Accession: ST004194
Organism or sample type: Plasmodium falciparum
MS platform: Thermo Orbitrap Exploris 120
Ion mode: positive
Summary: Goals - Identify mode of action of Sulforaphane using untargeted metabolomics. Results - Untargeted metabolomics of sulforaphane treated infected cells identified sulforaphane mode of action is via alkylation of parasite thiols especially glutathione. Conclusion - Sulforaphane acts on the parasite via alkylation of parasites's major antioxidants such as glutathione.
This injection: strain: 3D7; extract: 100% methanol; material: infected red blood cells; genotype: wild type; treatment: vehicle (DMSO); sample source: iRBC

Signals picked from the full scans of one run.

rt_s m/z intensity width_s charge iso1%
610 356.254 2.6e5 29 - -
611 632.289 5.0e5 15 - -
611 227.168 3.4e5 21 - -
611 565.224 3.0e5 7 - -
611 443.197 2.8e5 14 - -
612 684.582 4.9e5 12 - -
612 370.052 3.6e5 7 - -
612 86.071 2.6e5 85 - -
613 166.089 1.8e6 42 - -
613 377.141 1.2e6 10 1 16
613 274.092 6.6e5 13 - -
613 340.273 5.7e5 8 2 38
613 384.150 5.3e5 12 - -
613 229.182 4.0e5 17 - -
613 235.634 3.5e5 15 - -
613 472.376 3.0e5 59 - -
613 175.108 2.9e5 16 - -
613 286.213 2.6e5 38 - -
614 74.096 1.3e6 20 - -
614 272.233 7.6e5 79 - -
614 212.103 7.1e5 5 - -
614 213.087 3.6e5 16 - -
614 149.027 3.1e5 13 - -
614 684.683 2.8e5 6 - -
615 143.045 5.3e5 17 - -
615 695.134 3.1e5 11 - -
615 231.111 3.1e5 13 - -
615 320.091 2.9e5 16 - -
615 484.386 2.6e5 78 - -
615 672.360 2.5e5 10 - -
616 247.129 6.6e5 21 - -
616 679.550 4.9e5 26 - -
616 313.114 4.5e5 12 - -
616 227.183 4.1e5 85 - -
616 453.316 3.5e5 49 - -
616 340.242 3.0e5 20 - -
616 277.199 2.7e5 50 - -
616 435.327 2.5e5 5 - -
617 136.062 5.7e5 8 - -
617 627.433 4.9e5 132 1 30
617 785.653 3.0e5 25 - -
617 518.293 2.7e5 15 - -
617 102.055 2.4e5 26 - -
618 88.076 1.3e6 148 - -
618 212.100 1.2e6 27 - -
618 784.586 9.3e5 37 1 49
618 811.669 4.8e5 22 - -
618 759.223 3.2e5 165 - -
618 841.716 3.1e5 27 - -
618 279.159 2.7e5 66 - -
619 1011.180 1.1e6 15 - -
619 73.903 9.5e5 5 - -
619 790.623 7.1e5 31 - -
619 637.136 5.5e5 15 - -
619 686.347 5.4e5 12 - -
619 426.048 5.1e5 15 - -
619 361.118 3.6e5 13 - -
619 232.118 2.8e5 14 - -
619 214.099 1.1e6 29 - -
619 136.062 7.6e5 8 - -
619 177.087 3.8e5 16 - -
619 763.596 3.4e5 19 - -
619 664.069 3.1e5 5 - -
620 675.102 4.1e5 7 - -
620 783.573 4.0e5 50 - -
620 788.671 3.9e5 28 - -
620 731.606 3.1e5 23 - -
620 257.149 2.4e5 21 - -
621 212.102 1.2e6 31 - -
621 212.090 1.1e6 16 - -
621 759.573 1.0e6 26 - -
621 242.629 6.5e5 15 - -
621 353.075 6.2e5 16 - -
621 340.272 5.1e5 22 - -
621 349.067 3.6e5 16 - -
621 667.612 2.8e5 8 - -
621 812.672 2.7e5 21 - -
622 703.575 1.0e6 25 1 53
622 84.510 6.9e5 20 - -
622 1012.183 5.1e5 15 - -
622 335.064 4.9e5 14 - -
622 733.557 4.1e5 20 - -
622 561.154 4.0e5 14 - -
622 84.622 2.7e5 28 - -
622 635.156 2.5e5 10 - -
622 780.554 2.3e5 26 - -
623 734.570 2.2e6 29 1 46
623 762.591 1.9e6 29 - -
623 73.903 1.3e6 11 - -
623 524.058 1.1e6 15 1 26
623 787.669 8.4e5 26 - -
623 668.110 6.3e5 14 2 65
623 808.585 5.7e5 23 - -
623 538.163 5.4e5 5 - -
623 769.661 3.8e5 16 - -
623 698.255 3.6e5 50 - -
623 290.208 3.3e5 13 - -
623 836.616 3.0e5 21 - -
623 361.208 2.8e5 27 - -
623 613.182 2.8e5 45 - -
